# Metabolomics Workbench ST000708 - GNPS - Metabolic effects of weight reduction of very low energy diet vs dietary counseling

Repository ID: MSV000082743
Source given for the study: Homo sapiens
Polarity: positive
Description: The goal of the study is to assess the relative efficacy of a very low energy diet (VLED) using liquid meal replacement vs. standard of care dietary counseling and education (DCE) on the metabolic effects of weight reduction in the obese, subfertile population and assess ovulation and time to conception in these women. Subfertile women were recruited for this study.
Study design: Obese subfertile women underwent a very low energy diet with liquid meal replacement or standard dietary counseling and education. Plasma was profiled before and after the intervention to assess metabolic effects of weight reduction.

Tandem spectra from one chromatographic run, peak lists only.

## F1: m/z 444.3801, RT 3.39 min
peak_mz,Abundance
59.0637,14
139.1130,8
185.1183,38
209.1216,13
217.9580,19
277.2158,8
299.1677,10
315.1787,36
315.2070,12
315.2610,7
323.2112,7
323.2293,14
324.2234,36
324.2386,38
339.9951,14
383.2470,7
384.2613,46
384.2991,10
409.2589,10
427.3073,100
427.3732,55
444.3778,54

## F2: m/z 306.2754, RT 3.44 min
peak_mz,Abundance
55.0531,1
83.0838,1
88.1142,7
98.9736,1
123.0851,3
183.9904,4
186.0133,4
202.0021,4
203.1417,4
219.1716,8
220.9771,9
223.1044,2
245.9921,1
246.0884,5
264.1350,4
289.1680,1
289.1944,1
289.2316,11
289.2712,4
306.2758,100

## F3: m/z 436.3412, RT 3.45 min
peak_mz,Abundance
149.0218,41
167.0365,8
261.1386,2
261.1562,2
271.9724,7
272.0162,3
279.1545,2
279.1678,3
391.2829,47
391.3207,2
419.2989,4
419.3219,2
419.3682,3
436.3379,100

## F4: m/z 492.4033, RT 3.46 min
peak_mz,Abundance
100.1133,11
101.1133,3
102.1276,100
149.0213,4
251.0416,6
251.0538,3
307.1121,10
325.2216,3
363.1707,30
391.2737,3
391.2891,4
411.0938,3
419.2317,21
475.2785,4
475.2957,19
475.3141,5
492.4014,74

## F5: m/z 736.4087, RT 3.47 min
peak_mz,Abundance
100.1129,9
353.1874,4
525.2273,7
581.2714,2
607.3287,3
617.1730,20
618.1834,9
637.3424,20
684.3628,1
736.4167,100

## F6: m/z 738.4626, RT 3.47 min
peak_mz,Abundance
102.1297,59
639.3348,100

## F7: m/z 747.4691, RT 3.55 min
peak_mz,Abundance
163.1094,8
177.0977,2
276.0950,10
276.1014,3
276.1183,3
294.1070,10
382.1360,4
400.1492,18
435.2364,3
438.2011,15
506.1900,51
544.2441,7
562.2481,21
562.2861,8
584.7646,3
600.3079,4
618.3117,100
674.3752,42
687.2273,5
729.5180,6
730.4371,18
730.4717,6

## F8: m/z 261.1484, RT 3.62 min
peak_mz,Abundance
98.9764,100
99.9781,41
114.0688,5
140.0000,27
140.9636,5
141.0038,37
141.0401,15
158.9203,8
158.9981,6
159.0035,6
159.0309,34
159.0475,6
159.9084,6
159.9931,11
160.0376,31
161.0903,6
200.9749,9
201.0689,38
201.1009,15
219.0917,5
220.0911,16
244.2099,10

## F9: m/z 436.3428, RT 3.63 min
peak_mz,Abundance
71.0864,4
113.1285,2
113.1439,2
149.0228,58
167.0313,11
261.1390,3
261.1512,4
271.9774,4
279.1581,13
391.2829,70
419.3128,2
419.3459,2
419.3773,9
436.3418,100

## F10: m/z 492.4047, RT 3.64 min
peak_mz,Abundance
60.0815,2
100.1136,4
101.1140,4
102.1281,100
149.0236,8
251.0480,9
307.1118,10
363.1688,22
391.2869,4
419.2351,14
475.2969,32
492.4037,56

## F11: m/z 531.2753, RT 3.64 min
peak_mz,Abundance
91.0557,1
117.0723,2
119.0858,39
119.1088,1
129.0529,1
133.0636,9
133.0778,3
135.0824,1
157.0971,1
235.1476,1
243.1014,3
263.1540,1
307.1220,3
397.1977,11
411.1726,2
411.1956,6
531.2762,100

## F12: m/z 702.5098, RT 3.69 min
peak_mz,Abundance
100.1339,1
133.0615,5
177.0915,30
702.5055,100
